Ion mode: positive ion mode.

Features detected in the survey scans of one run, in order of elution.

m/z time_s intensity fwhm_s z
310.090 56 9.5e1 7 -
196.047 56 8.8e1 2 -
475.167 56 8.1e1 3 -
337.084 56 7.7e1 3 -
1150.194 56 7.3e1 3 -
141.016 56 6.0e1 2 -
133.058 56 5.9e1 4 -
522.183 56 5.5e1 3 -
683.124 56 5.0e1 2 -
306.042 56 4.6e1 3 -
444.105 56 4.5e1 3 -
115.037 56 4.5e1 5 -
197.041 56 4.0e1 3 -
249.032 56 3.8e1 5 -
189.035 56 3.7e1 10 -
428.009 57 8.8e1 4 -
476.002 57 4.3e1 3 -
702.061 57 3.9e1 4 -
808.069 57 1.3e2 3 -
786.078 57 9.1e1 5 -
495.011 57 6.5e1 8 -
397.041 57 4.8e1 3 -
542.062 57 4.6e1 3 -
130.084 58 3.1e1 5 -
467.957 58 7.8e1 5 -
349.051 59 5.9e1 5 -
277.025 59 6.9e1 6 -
460.194 59 5.0e1 5 -
118.084 60 1.0e2 5 -
310.088 62 5.6e1 4 -
786.069 62 5.7e1 6 -
148.041 66 4.9e1 4 -
131.032 67 3.6e1 13 -
277.026 70 3.9e1 4 -
543.118 70 3.5e1 5 -
362.997 70 3.1e1 3 -
346.041 70 4.7e1 8 -
318.035 71 3.4e1 9 -
179.047 72 1.1e2 7 -
229.951 72 3.4e1 5 -
